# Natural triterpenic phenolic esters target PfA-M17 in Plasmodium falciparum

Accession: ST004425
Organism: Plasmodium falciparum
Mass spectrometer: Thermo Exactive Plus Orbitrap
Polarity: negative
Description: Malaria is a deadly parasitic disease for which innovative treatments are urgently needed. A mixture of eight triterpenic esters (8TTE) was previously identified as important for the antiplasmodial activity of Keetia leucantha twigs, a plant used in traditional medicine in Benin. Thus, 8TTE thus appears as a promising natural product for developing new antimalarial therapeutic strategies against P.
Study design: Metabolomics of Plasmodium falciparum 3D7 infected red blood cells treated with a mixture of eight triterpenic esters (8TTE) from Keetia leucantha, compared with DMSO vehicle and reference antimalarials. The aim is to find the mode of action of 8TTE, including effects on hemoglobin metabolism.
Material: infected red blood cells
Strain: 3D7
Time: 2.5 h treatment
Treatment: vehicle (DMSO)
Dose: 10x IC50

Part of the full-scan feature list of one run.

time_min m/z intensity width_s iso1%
17.62 350.920 2.6e6 78 3
17.62 459.306 2.4e6 6 26
17.62 288.162 2.3e6 6 -
17.62 439.281 1.9e6 6 23
17.62 475.277 1.9e6 4 25
17.62 308.147 1.6e6 6 15
17.62 424.090 1.2e6 7 15
17.62 525.353 1.1e6 7 34
17.62 522.353 8.6e5 6 35
17.62 400.233 8.5e5 8 21
17.62 483.306 8.3e5 6 25
17.62 331.172 8.2e5 7 -
17.62 386.254 6.9e5 7 22
17.62 262.121 6.6e5 6 14
17.62 454.327 6.4e5 7 24
17.62 287.165 5.7e5 6 -
17.62 413.348 5.0e5 6 -
17.62 523.338 4.5e5 12 30
17.64 469.327 9.5e5 7 25
17.64 540.364 5.2e5 7 32
17.64 442.280 8.6e5 6 24
17.64 471.342 7.4e5 7 -
17.64 425.301 5.5e5 7 28
17.64 559.358 4.6e5 8 -
17.65 457.327 2.1e6 7 27
17.65 286.165 8.9e5 12 14
17.65 467.311 5.7e5 7 24
17.66 258.170 9.5e5 10 17
17.66 253.155 8.4e5 6 18
17.66 566.452 8.2e5 12 35
17.66 515.332 5.6e5 11 27
17.67 423.286 1.0e6 6 25
17.67 612.652 6.0e5 6 61
17.67 636.494 5.3e5 6 45
17.68 471.306 4.7e6 8 27
17.68 358.259 5.9e5 6 13
17.69 526.385 3.5e6 8 32
17.70 353.280 2.4e6 6 23
17.70 270.207 1.5e6 9 16
17.70 300.218 1.0e6 7 16
17.70 460.291 6.0e5 5 24
17.70 515.369 4.4e5 5 30
17.70 545.416 4.3e5 5 34
17.71 507.343 3.6e6 6 29
17.71 306.191 2.1e6 17 15
17.71 385.306 2.0e6 11 23
17.71 469.364 6.0e5 11 28
17.73 488.286 2.2e6 5 25
17.73 368.243 6.5e5 8 23
17.74 299.233 7.7e5 17 18
17.76 332.170 1.9e6 6 15
17.76 502.349 1.4e6 5 28
17.76 515.296 1.3e6 5 29
17.76 460.254 5.5e5 4 25
17.77 308.126 4.4e6 6 14
17.77 397.306 2.0e6 9 23
17.77 399.322 1.8e6 14 25
17.77 432.259 1.1e6 6 22
17.77 264.160 1.1e6 7 16
17.77 271.155 9.2e5 8 16
17.77 324.181 7.1e5 6 20
17.77 387.286 6.0e5 11 24
17.77 485.286 5.9e5 7 28
17.77 335.210 5.9e5 16 -
17.77 458.359 5.9e5 6 22
17.77 446.239 5.7e5 7 23
17.81 268.155 8.8e5 6 15
17.81 517.312 7.3e5 5 26
17.82 351.265 2.0e6 6 21
17.82 253.155 6.7e5 7 15
17.82 282.207 1.2e6 7 16
17.84 344.243 5.9e5 7 20
17.85 343.259 2.3e6 13 20
17.86 282.243 1.2e6 6 20
17.87 573.410 2.1e6 5 34
17.87 260.149 1.5e6 6 13
17.87 270.134 1.1e6 5 13
17.87 427.317 7.4e5 9 23
17.88 353.280 1.7e6 8 20
17.88 284.186 1.4e6 5 18
17.88 600.494 1.3e6 5 39
17.88 360.238 1.2e6 5 20
17.88 547.431 8.7e5 5 30
17.88 406.278 7.8e5 5 16
17.88 581.452 5.6e5 7 33
17.88 545.416 5.0e5 5 29
17.88 459.379 4.4e5 7 29
17.89 533.416 1.5e6 5 32
17.89 383.290 9.7e5 10 22
17.89 369.275 6.6e5 9 -
17.89 362.271 4.9e5 6 23
17.90 529.421 1.5e6 14 -
17.90 601.514 9.3e5 4 38
17.90 571.358 4.4e5 6 37
17.91 384.238 1.1e6 4 23
17.92 599.462 1.1e6 4 29
17.93 517.420 4.1e6 5 33
17.93 258.170 2.4e6 9 13
17.93 557.415 2.4e6 6 31
17.93 584.499 1.6e6 8 38
17.93 585.519 1.6e6 4 40
17.93 289.164 1.2e6 8 15
17.93 597.410 1.0e6 4 33
17.93 301.212 1.0e6 15 19
17.93 526.457 8.7e5 6 39
17.93 389.287 7.7e5 7 19
17.93 344.207 7.6e5 8 19
17.93 458.347 5.9e5 7 -
17.93 509.431 5.9e5 5 25
17.93 483.306 5.8e5 6 26
17.93 496.399 4.5e5 5 -
17.94 443.384 2.7e6 7 26
17.94 514.410 1.9e6 5 29
17.94 390.283 1.5e6 8 21
17.94 285.258 1.1e6 5 -
17.94 543.400 8.5e5 6 31
17.94 304.175 5.0e5 11 -
17.94 530.424 5.0e5 13 -
17.95 541.348 2.5e6 5 33
17.95 511.410 2.3e6 6 31
17.95 366.261 1.1e6 10 22
17.95 583.467 6.8e5 7 30
17.95 568.504 6.5e5 6 27
17.95 555.436 6.3e5 6 36
17.95 499.410 5.9e5 11 -
17.95 326.233 5.6e5 7 21
17.96 255.123 2.0e6 5 17
17.96 531.436 1.8e6 7 30
17.96 344.279 9.2e5 7 -
17.96 515.296 8.9e5 7 37
17.96 591.506 8.0e5 6 35
17.96 460.363 6.8e5 8 23
17.96 528.436 6.7e5 7 36
17.96 320.235 5.7e5 6 22
17.96 516.425 4.6e5 5 -
17.96 475.301 4.5e5 7 -
17.96 482.204 4.4e5 7 -
17.96 488.285 4.3e5 4 -
17.96 582.483 4.3e5 8 29
17.97 527.405 3.5e6 6 35
17.97 289.212 1.9e6 7 14
17.97 514.457 1.8e6 5 32
17.97 542.379 6.3e5 8 30
17.97 487.301 5.4e5 8 33
17.97 499.447 5.3e5 9 34
17.97 497.431 3.0e6 10 33
17.97 485.286 2.9e6 6 28
17.97 653.557 1.1e6 6 46
17.97 541.384 6.8e5 4 -
17.97 489.317 5.9e5 8 26
17.97 499.337 4.6e5 6 -
17.97 411.322 4.5e5 14 -
17.98 428.312 4.1e6 7 23
17.98 527.441 3.9e6 4 32
17.98 542.452 2.4e6 6 34
17.98 543.436 1.7e6 6 32
17.98 282.171 1.4e6 7 15
17.98 501.317 7.5e5 6 27
17.98 492.416 6.5e5 5 39
17.98 500.333 6.0e5 5 31
17.99 317.207 3.8e6 6 19
17.99 485.358 1.3e6 4 28
17.99 318.191 1.0e6 7 18
17.99 353.048 5.7e5 4 -
17.99 345.238 4.9e5 9 -
18.00 466.291 4.0e6 5 28
18.00 553.457 2.5e6 6 34
18.00 257.186 1.8e6 7 16
18.00 511.337 1.7e6 5 29
18.00 401.337 1.4e6 9 24
18.00 508.410 1.3e6 7 29
18.01 268.191 4.4e6 6 18
18.01 328.212 2.6e6 7 17
18.01 466.327 1.1e6 4 26
18.01 284.268 9.4e5 9 -
18.01 511.374 6.3e5 5 34
18.02 471.306 3.3e6 5 29
18.02 471.342 3.1e6 5 26
18.02 356.243 1.1e6 6 19
18.02 447.296 5.9e5 5 26
18.03 457.327 2.1e6 5 25
18.04 316.212 3.4e6 7 17
18.05 312.181 4.2e6 6 16
18.05 565.457 2.5e6 5 37
18.05 264.136 9.9e5 6 13
18.06 452.312 6.6e5 5 -
18.06 388.269 4.6e5 6 -
18.06 368.243 4.5e5 6 23
18.06 316.168 4.3e5 5 -
18.09 453.441 5.3e5 5 24
18.09 301.176 4.8e5 6 -
18.10 450.297 3.9e6 6 29
18.10 507.342 3.5e6 5 29
18.10 439.317 1.5e6 6 24
18.10 399.358 1.4e6 6 26
18.10 522.353 5.2e5 9 -
18.11 469.290 1.9e6 7 29
18.11 253.191 1.5e6 6 14
18.11 459.306 8.2e5 9 21
18.11 483.306 7.4e5 16 24
